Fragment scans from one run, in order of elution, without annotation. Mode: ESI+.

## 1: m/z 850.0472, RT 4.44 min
m/z            Intensität [%]
-----------------------------
850.041        11
809.000        15
807.999        100
728.966        2
693.982        2
675.978        10
655.973        6
613.853        2
441.976        2
440.011        2
411.945        2
391.096        3
389.973        2
370.224        2
341.935        3
337.119        3
329.998        2
326.009        3
312.992        2
299.929        6
280.065        2
267.987        2
267.009        2
253.057        3
245.940        5
236.981        2
232.919        2
228.909        5
227.923        4
225.930        3
212.894        2
210.919        4
192.011        2
175.986        3
155.984        3
132.961        2

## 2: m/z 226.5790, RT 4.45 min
m/z            Intensität [%]
-----------------------------
223.054        19
220.974        18
215.072        100
212.148        18
204.036        18
186.006        13
185.983        14
184.111        50
181.953        20
181.093        16
177.055        30
175.989        18
171.033        13
168.994        13
167.040        16
163.963        15
161.913        23
148.942        14
147.011        17
143.996        18
143.961        15
135.979        18
135.942        12
132.929        20
131.973        15
128.952        14
125.997        17
116.967        14
115.965        13
114.960        22
111.049        18
110.103        19
98.986         18
95.090         19
84.961         52
78.949         18

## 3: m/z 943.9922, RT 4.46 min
m/z            Intensität [%]
-----------------------------
943.989        100
850.979        11
843.387        12
826.999        10
802.382        15
793.071        14
779.732        15
775.219        13
759.713        13
747.885        11
741.943        15
722.849        10
685.442        17
673.980        12
638.086        13
622.923        11
486.999        12
460.829        12
428.735        11
403.024        10
397.253        13
372.852        11
358.804        15
336.121        12
334.102        11
324.232        16
324.167        12
317.162        12
300.953        17
296.822        14
281.031        14
277.036        10
208.205        11
173.085        17
159.089        10
76.059         15

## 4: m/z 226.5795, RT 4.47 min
m/z            Intensität [%]
-----------------------------
225.041        36
224.055        32
215.069        58
214.060        51
212.106        45
209.154        30
206.073        100
204.062        71
203.885        32
199.056        54
195.011        49
191.178        45
190.057        69
189.084        38
184.107        48
184.026        39
183.106        48
170.064        50
167.073        36
165.006        59
162.005        46
161.971        41
151.026        32
146.960        34
143.960        52
143.931        45
130.948        34
130.071        74
123.016        29
120.961        50
113.966        62
107.018        48
101.060        48
100.994        40
93.056         45
83.087         35

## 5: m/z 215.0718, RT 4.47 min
m/z            Intensität [%]
-----------------------------
215.072        75
207.002        35
203.065        31
196.855        21
194.080        30
190.092        79
188.110        100
188.069        37
186.012        21
184.114        62
183.103        26
182.101        26
173.967        23
172.961        27
171.081        23
170.094        59
167.954        25
167.047        25
162.994        23
162.088        100
160.079        37
157.090        33
147.070        22
146.059        70
143.995        19
140.051        21
133.929        19
132.086        24
131.932        44
118.970        23
116.049        21
115.961        18
109.104        19
102.967        21
93.069         29
90.904         40

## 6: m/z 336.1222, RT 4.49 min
m/z            Intensität [%]
-----------------------------
336.123        100
334.107        25
308.088        1
304.970        1
272.848        1
225.162        1
213.123        1
138.087        1
125.986        1

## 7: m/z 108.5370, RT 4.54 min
m/z            Intensität [%]
-----------------------------
107.036        7
106.043        4
105.041        8
105.018        7
104.018        6
99.860         3
99.008         3
98.014         7
96.009         55
87.004         100
86.028         7
77.999         42

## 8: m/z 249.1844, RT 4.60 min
m/z            Intensität [%]
-----------------------------
249.183        100
239.885        2
228.987        8
220.805        2
217.101        9
212.108        5
208.983        8
208.911        5
207.121        6
207.045        5
156.970        5
150.902        4
134.888        3
124.089        5
115.072        4
114.919        5
113.060        6
110.988        5

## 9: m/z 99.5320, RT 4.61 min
m/z            Intensität [%]
-----------------------------
97.992         8
97.031         24
97.010         26
96.010         100
88.025         71
88.004         15
87.004         33
85.024         19
82.996         9
82.066         10
78.996         15
76.934         5
76.021         11

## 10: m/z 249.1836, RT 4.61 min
m/z            Intensität [%]
-----------------------------
249.185        100
235.065        11
229.068        11
228.958        13
221.069        9
215.027        11
205.075        8
192.021        10
188.138        11
186.968        11
185.023        12
184.120        6
176.035        7
167.006        11
157.015        14
151.945        15
144.963        11
80.949         10

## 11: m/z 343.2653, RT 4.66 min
m/z            Intensität [%]
-----------------------------
343.270        22
341.261        26
328.269        10
326.269        12
325.316        10
325.258        100
323.042        12
317.947        11
312.039        14
303.238        11
298.107        14
294.955        12
293.181        13
292.949        14
291.193        18
251.176        16
247.244        16
231.140        13
231.112        11
213.849        12
203.115        14
193.025        17
186.827        12
171.005        10
163.044        11
135.010        17
129.038        13
124.122        14
113.073        10
109.103        24
105.000        10
101.046        18
95.017         46
87.055         11
83.087         16
77.005         45

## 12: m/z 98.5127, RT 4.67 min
m/z            Intensität [%]
-----------------------------
97.011         21
96.010         100
88.024         8
87.005         10

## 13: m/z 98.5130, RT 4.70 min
m/z            Intensität [%]
-----------------------------
96.011         40
95.015         6
94.028         9
90.949         10
88.954         6
88.022         36
88.007         35
87.076         4
87.004         100
86.005         8
77.998         21
76.017         7

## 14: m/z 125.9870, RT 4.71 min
m/z            Intensität [%]
-----------------------------
115.030        9
102.970        9
98.961         8
92.014         10
84.960         100
83.927         6
76.019         7

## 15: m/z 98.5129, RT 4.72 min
m/z            Intensität [%]
-----------------------------
97.010         28
96.007         59
94.029         9
88.023         25
88.006         27
87.077         10
87.004         100
85.035         3
85.009         8
82.996         11
79.018         37
78.999         12
78.000         11
75.010         10

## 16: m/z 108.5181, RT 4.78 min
m/z            Intensität [%]
-----------------------------
107.015        16
106.017        14
105.015        14
99.948         18
96.010         79
95.008         9
88.007         14
87.005         100
86.008         15
81.070         18
77.999         15

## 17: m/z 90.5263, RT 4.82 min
m/z            Intensität [%]
-----------------------------
88.023         100
88.004         19
87.005         40
79.019         59
77.998         21

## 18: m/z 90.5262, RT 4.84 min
m/z            Intensität [%]
-----------------------------
88.023         100
87.004         20
86.024         12
79.019         12
74.976         15

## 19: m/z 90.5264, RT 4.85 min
m/z            Intensität [%]
-----------------------------
88.024         100
87.005         27
85.027         8
82.014         4
79.018         40

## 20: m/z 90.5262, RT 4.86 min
m/z            Intensität [%]
-----------------------------
88.025         100
87.002         27
85.023         16
81.013         8
79.018         36
76.017         7

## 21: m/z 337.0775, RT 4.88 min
m/z            Intensität [%]
-----------------------------
313.207        51
297.186        51
294.026        69
291.184        65
254.949        36
220.929        20
217.001        22
209.077        100
202.076        49
198.126        53
193.090        87
191.026        44
181.089        65
166.875        53
157.011        24
150.055        40
147.122        82
131.996        65
130.885        35

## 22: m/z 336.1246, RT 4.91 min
m/z            Intensität [%]
-----------------------------
336.125        100
334.253        6
304.950        8
302.178        9
299.053        5
297.062        5
287.813        5
278.188        4
266.806        7
259.070        7
259.004        13
258.071        14
247.094        8
246.942        8
244.963        11
219.039        6
208.901        10
203.899        9
179.079        10
157.015        6
123.117        7
103.924        12
99.083         11
80.942         9

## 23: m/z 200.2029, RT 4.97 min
m/z            Intensität [%]
-----------------------------
200.202        100
194.075        9
192.919        10
188.971        7
187.156        11
177.946        8
171.105        8
171.082        7
167.087        7
164.153        6
163.111        4
157.972        16
155.081        9
147.116        9
140.037        9
135.967        8
131.975        7
114.954        5
111.968        7
102.087        5
95.026         10
88.079         6
83.087         10

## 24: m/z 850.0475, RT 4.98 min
m/z            Intensität [%]
-----------------------------
850.055        11
810.008        3
809.008        18
808.834        3
808.001        100
767.984        3
693.991        4
675.989        13
656.966        3
655.993        3
630.516        3
600.031        3
572.335        3
523.967        4
521.039        4
431.196        2
405.162        3
391.933        5
359.948        5
358.923        3
338.963        4
319.939        3
289.017        3
256.978        4
248.916        6
245.935        9
232.888        3
230.932        3
227.931        3
227.088        2
225.928        2
225.122        3
215.963        3
212.917        3
166.957        2
128.991        3

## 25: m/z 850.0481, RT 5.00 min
m/z            Intensität [%]
-----------------------------
810.011        4
809.011        20
808.003        100
733.306        2
676.992        2
675.981        11
655.980        3
595.459        2
570.799        2
563.975        4
451.960        4
431.913        2
383.025        2
373.038        2
360.042        2
359.945        6
339.938        3
319.929        3
283.119        2
262.939        2
261.910        2
254.970        2
247.928        2
245.936        4
232.924        3
227.929        5
226.911        3
212.912        3
155.982        3

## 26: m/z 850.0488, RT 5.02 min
m/z            Intensität [%]
-----------------------------
850.057        10
810.868        2
810.002        4
809.000        24
808.000        100
799.213        2
798.966        2
783.436        2
765.988        2
695.973        2
675.987        11
635.994        3
563.977        3
543.951        2
474.115        3
472.966        2
434.128        2
431.938        3
422.246        2
391.937        2
319.941        3
299.926        2
297.934        2
254.967        2
248.914        4
247.933        3
246.924        6
245.936        7
241.941        3
231.902        2
227.927        5
211.145        2
209.026        2
175.991        3
175.002        3
139.009        2

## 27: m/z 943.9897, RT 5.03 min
m/z            Intensität [%]
-----------------------------
943.997        100
921.018        11
866.387        8
859.844        12
777.976        12
762.181        12
736.724        11
712.869        8
702.607        9
698.554        8
646.830        11
620.971        10
607.951        11
587.687        12
558.747        7
547.558        7
540.096        7
527.175        11
526.991        9
461.276        12
446.798        11
422.511        13
415.714        10
384.208        10
370.045        10
360.877        14
343.090        14
325.798        17
308.811        9
288.886        14
250.314        12
202.915        7
187.033        11
181.100        15
176.885        11
146.898        18

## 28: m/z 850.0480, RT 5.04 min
m/z            Intensität [%]
-----------------------------
850.049        12
810.002        2
809.007        19
808.002        100
697.931        2
695.985        4
675.981        7
655.971        4
563.966        4
543.971        5
523.953        2
471.955        2
432.930        2
319.935        3
287.979        2
248.916        2
247.932        2
246.917        4
245.938        10
243.938        3
236.962        3
225.929        3
215.979        2
212.921        3
175.985        3
165.001        2

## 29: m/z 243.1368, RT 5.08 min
m/z            Intensität [%]
-----------------------------
227.826        36
225.099        36
221.086        42
220.967        43
219.070        49
210.047        33
187.032        33
185.053        14
182.088        42
175.031        97
175.001        25
169.089        62
167.108        100
163.942        37
161.973        18
160.965        45
159.970        34
151.977        38
149.053        50
144.965        41
141.958        78
116.007        51
98.974         59
97.968         49
97.110         41
93.068         42

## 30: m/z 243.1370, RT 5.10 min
m/z            Intensität [%]
-----------------------------
243.139        100
233.072        5
231.920        5
227.200        7
218.888        3
203.986        4
203.009        3
190.166        2
186.996        5
186.155        5
186.023        10
185.985        4
183.010        8
179.104        6
174.999        7
173.015        6
167.999        6
159.973        12
158.985        9
154.871        5
154.057        2
151.066        7
137.101        10
131.974        5
116.970        6
101.056        8
101.003        7

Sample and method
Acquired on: maXis
This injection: run type: pooled QC
Dataset: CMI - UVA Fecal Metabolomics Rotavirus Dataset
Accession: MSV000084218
